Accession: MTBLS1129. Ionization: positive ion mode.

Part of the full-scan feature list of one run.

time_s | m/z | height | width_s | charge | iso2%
407 | 128.018 | 5.4e3 | 30 | - | -
407 | 225.911 | 7.9e3 | 17 | - | -
408 | 110.008 | 1.1e4 | 30 | - | -
408 | 485.232 | 6.5e3 | 3 | - | -
408 | 536.372 | 6.1e4 | 4 | - | -
408 | 394.272 | 5.9e4 | 3 | 1 | 3
408 | 142.976 | 1.8e4 | 30 | - | -
408 | 537.368 | 1.5e4 | 3 | - | -
408 | 143.996 | 1.0e4 | 30 | - | -
408 | 558.351 | 9.0e3 | 5 | - | -
408 | 512.308 | 9.0e3 | 3 | 1 | -
408 | 532.383 | 3.6e4 | 18 | 1 | 22
408 | 372.284 | 1.7e4 | 3 | 1 | -
408 | 665.460 | 5.7e3 | 7 | - | -
408 | 560.381 | 5.6e3 | 4 | 1 | -
408 | 185.115 | 5.4e3 | 6 | - | -
409 | 287.662 | 1.0e4 | 4 | - | -
409 | 644.377 | 2.1e4 | 4 | 1 | 7
409 | 478.326 | 6.7e3 | 12 | - | -
409 | 140.998 | 1.2e4 | 30 | - | -
409 | 115.963 | 7.5e3 | 31 | - | -
410 | 472.396 | 1.3e4 | 3 | - | -
410 | 375.250 | 5.7e3 | 4 | - | -
410 | 360.362 | 1.1e4 | 3 | 1 | -
410 | 313.272 | 6.0e3 | 7 | 1 | -
411 | 245.635 | 5.2e4 | 3 | 2 | -
411 | 490.263 | 3.1e4 | 2 | 1 | -
411 | 280.297 | 1.2e4 | 1 | 1 | -
411 | 452.696 | 1.1e4 | 2 | - | -
411 | 470.233 | 7.3e3 | 3 | - | -
411 | 471.287 | 6.5e3 | 2 | 2 | -
411 | 452.530 | 5.3e4 | 3 | 1 | -
411 | 447.217 | 2.7e4 | 3 | 1 | -
411 | 431.251 | 5.4e3 | 3 | - | -
411 | 574.385 | 1.1e4 | 3 | 1 | -
412 | 428.584 | 4.3e4 | 3 | 1 | -
412 | 450.356 | 3.9e4 | 3 | 1 | -
412 | 324.289 | 1.5e4 | 3 | 1 | -
412 | 346.269 | 1.0e4 | 3 | 1 | -
412 | 428.747 | 6.6e3 | 2 | - | -
412 | 494.358 | 4.0e4 | 3 | 1 | -
412 | 496.375 | 2.3e4 | 3 | 1 | -
412 | 370.270 | 1.3e4 | 3 | - | -
412 | 516.344 | 1.3e4 | 3 | 1 | -
412 | 486.293 | 1.1e4 | 3 | 2 | -
413 | 782.565 | 5.8e4 | 5 | 1 | -
413 | 520.271 | 5.1e4 | 3 | 1 | -
413 | 725.554 | 4.4e4 | 4 | 1 | 22
413 | 780.548 | 9.7e3 | 6 | - | -
413 | 310.309 | 8.0e3 | 3 | 1 | -
413 | 867.540 | 7.4e3 | 5 | 1 | 15
413 | 302.615 | 5.7e3 | 3 | 2 | -
413 | 269.643 | 5.6e3 | 3 | 2 | -
413 | 482.547 | 4.6e4 | 3 | 1 | -
413 | 477.230 | 4.1e4 | 3 | - | -
413 | 808.580 | 1.8e4 | 5 | 1 | -
413 | 501.297 | 1.4e4 | 3 | 2 | -
413 | 566.276 | 1.0e4 | 3 | 1 | -
413 | 538.245 | 9.1e3 | 3 | 1 | 38
413 | 518.255 | 7.7e3 | 3 | - | -
413 | 482.721 | 6.9e3 | 2 | - | -
413 | 273.166 | 6.5e3 | 4 | - | -
414 | 522.317 | 1.7e4 | 2 | 2 | -
414 | 522.324 | 1.5e4 | 2 | 2 | -
414 | 631.329 | 1.5e4 | 3 | 1 | -
414 | 524.605 | 5.8e4 | 3 | 1 | -
414 | 562.327 | 2.6e4 | 3 | 1 | 11
414 | 546.592 | 1.7e4 | 2 | - | -
414 | 524.785 | 1.3e4 | 2 | - | -
414 | 240.099 | 1.1e4 | 2 | - | -
414 | 625.311 | 7.8e3 | 2 | 1 | -
414 | 364.254 | 6.4e3 | 4 | 1 | -
414 | 476.369 | 5.4e3 | 3 | 1 | -
415 | 608.323 | 2.8e4 | 3 | 1 | 7
415 | 184.072 | 2.2e4 | 3 | - | -
415 | 490.328 | 1.4e4 | 3 | 1 | -
415 | 506.358 | 1.0e4 | 3 | - | -
415 | 487.278 | 1.0e4 | 3 | - | -
415 | 323.638 | 9.9e3 | 3 | 2 | -
415 | 290.669 | 7.7e3 | 4 | 2 | -
415 | 543.345 | 7.6e3 | 3 | 2 | -
415 | 294.186 | 5.4e3 | 3 | 1 | -
415 | 104.106 | 6.5e4 | 4 | 1 | -
416 | 312.361 | 7.2e3 | 3 | - | -
416 | 90.507 | 2.1e4 | 31 | - | -
416 | 214.088 | 3.9e4 | 32 | - | -
416 | 125.084 | 7.0e3 | 23 | - | -
417 | 371.766 | 7.9e3 | 29 | - | -
418 | 478.330 | 2.8e4 | 4 | 1 | -
418 | 309.203 | 8.8e3 | 3 | - | -
418 | 91.504 | 8.8e3 | 30 | - | -
418 | 343.286 | 9.4e3 | 5 | 2 | -
418 | 184.984 | 6.9e3 | 22 | - | -
418 | 627.534 | 6.3e3 | 14 | - | -
418 | 185.113 | 5.9e3 | 11 | - | -
418 | 605.549 | 5.7e3 | 18 | - | -
419 | 124.086 | 5.4e4 | 28 | - | -
419 | 399.769 | 1.6e4 | 22 | 2 | -
419 | 225.911 | 8.8e3 | 10 | 1 | -
419 | 412.777 | 5.5e3 | 22 | 1 | -
419 | 217.104 | 6.1e3 | 4 | - | -
419 | 548.406 | 5.9e3 | 4 | 1 | -
419 | 99.512 | 7.6e3 | 29 | - | -
420 | 508.339 | 1.1e4 | 3 | - | -
420 | 441.187 | 7.4e3 | 2 | 1 | -
420 | 368.259 | 6.4e3 | 2 | - | -
420 | 808.582 | 3.8e4 | 2 | 1 | 30
420 | 480.406 | 3.8e4 | 3 | 1 | -
420 | 780.548 | 2.0e4 | 2 | 1 | -
420 | 628.381 | 1.4e4 | 4 | 1 | -
420 | 754.533 | 1.1e4 | 2 | - | -
420 | 448.288 | 1.0e4 | 2 | - | -
420 | 868.547 | 7.1e3 | 2 | - | -
420 | 367.319 | 7.0e3 | 3 | - | -
420 | 572.370 | 2.3e4 | 2 | - | -
420 | 798.535 | 7.9e3 | 2 | - | -
420 | 583.265 | 7.9e3 | 2 | 1 | -
420 | 588.256 | 7.4e3 | 2 | - | -
420 | 806.562 | 6.8e3 | 3 | - | -
420 | 756.542 | 6.8e3 | 2 | - | -
420 | 302.615 | 6.6e3 | 3 | 2 | -
420 | 399.216 | 6.2e3 | 2 | - | -
420 | 279.612 | 6.2e3 | 3 | - | -
420 | 403.233 | 6.1e3 | 2 | - | -
421 | 338.345 | 9.6e3 | 2 | - | -
421 | 510.281 | 8.2e3 | 2 | 1 | -
421 | 151.033 | 7.4e3 | 1 | - | -
421 | 550.387 | 5.5e4 | 2 | 1 | -
421 | 269.643 | 3.6e4 | 3 | 2 | -
421 | 566.275 | 2.5e4 | 2 | 1 | -
421 | 512.284 | 1.2e4 | 3 | 2 | -
421 | 529.256 | 1.0e4 | 3 | 2 | -
421 | 367.180 | 6.5e3 | 4 | - | -
421 | 538.243 | 4.6e4 | 3 | 1 | 34
421 | 760.930 | 2.9e4 | 2 | 1 | 9
421 | 261.650 | 2.2e4 | 3 | - | -
421 | 518.254 | 1.9e4 | 4 | - | -
421 | 520.772 | 1.5e4 | 3 | - | -
421 | 501.527 | 1.4e4 | 2 | - | -
421 | 504.712 | 1.4e4 | 2 | - | -
421 | 252.649 | 1.3e4 | 4 | 2 | -
421 | 271.984 | 9.4e3 | 4 | - | -
421 | 291.138 | 6.5e3 | 2 | - | -
421 | 281.151 | 6.4e3 | 4 | - | -
421 | 993.597 | 6.4e3 | 2 | 1 | -
421 | 489.349 | 5.6e3 | 2 | - | -
421 | 268.626 | 5.6e3 | 2 | - | -
422 | 482.946 | 5.7e4 | 2 | - | -
422 | 485.152 | 4.1e4 | 3 | - | -
422 | 273.163 | 3.0e4 | 4 | 1 | -
422 | 484.103 | 3.0e4 | 2 | - | -
422 | 464.703 | 2.8e4 | 2 | 1 | -
422 | 940.531 | 1.9e4 | 3 | 1 | -
422 | 500.244 | 1.8e4 | 4 | - | -
422 | 958.540 | 1.7e4 | 3 | - | -
422 | 290.139 | 1.5e4 | 4 | - | -
422 | 443.250 | 1.1e4 | 4 | - | -
422 | 503.293 | 9.0e3 | 3 | 2 | -
422 | 459.219 | 8.7e3 | 4 | 1 | -
422 | 464.818 | 8.4e3 | 2 | - | -
422 | 753.441 | 7.5e3 | 3 | - | -
422 | 270.622 | 6.0e3 | 2 | - | -
422 | 974.621 | 5.7e3 | 2 | 2 | -
422 | 625.391 | 5.5e3 | 7 | 1 | -
422 | 421.271 | 3.7e4 | 3 | 1 | -
422 | 341.639 | 2.0e4 | 2 | 1 | -
422 | 963.956 | 1.9e4 | 2 | 1 | -
422 | 769.913 | 6.6e3 | 3 | 1 | 48
423 | 514.333 | 4.9e4 | 3 | 2 | -
423 | 184.073 | 3.4e4 | 4 | 1 | -
423 | 528.917 | 3.2e4 | 3 | - | -
423 | 530.298 | 3.1e4 | 2 | - | -
423 | 531.307 | 3.1e4 | 3 | 2 | -
423 | 527.615 | 2.9e4 | 2 | - | -
423 | 522.556 | 1.2e4 | 2 | - | -
423 | 500.802 | 1.1e4 | 3 | - | -
423 | 781.948 | 1.1e4 | 3 | 2 | -
423 | 514.648 | 5.8e3 | 3 | - | -
423 | 273.674 | 1.9e4 | 3 | - | -
423 | 491.794 | 8.7e3 | 4 | 2 | -
423 | 531.538 | 8.2e3 | 2 | - | -
424 | 294.188 | 2.4e4 | 4 | 2 | -
424 | 794.990 | 1.1e4 | 3 | 2 | -
424 | 177.956 | 5.8e3 | 6 | - | -
424 | 272.656 | 5.5e3 | 4 | - | -
424 | 805.027 | 5.4e4 | 2 | 2 | -
424 | 282.673 | 3.8e4 | 4 | 2 | -
424 | 552.332 | 3.0e4 | 3 | 2 | -
424 | 535.858 | 3.0e4 | 3 | 1 | -
424 | 311.162 | 1.3e4 | 4 | 2 | -
424 | 291.646 | 1.1e4 | 3 | 2 | -
424 | 283.664 | 1.0e4 | 2 | - | -
424 | 541.296 | 9.7e3 | 3 | 2 | -
424 | 797.033 | 9.6e3 | 3 | 2 | -
424 | 533.307 | 9.1e3 | 3 | 1 | -
424 | 312.159 | 6.2e3 | 4 | 2 | -
424 | 814.015 | 5.9e3 | 2 | 2 | -
424 | 290.662 | 3.7e4 | 4 | - | -
424 | 535.356 | 2.5e4 | 3 | 1 | -
424 | 554.336 | 1.4e4 | 3 | 2 | -
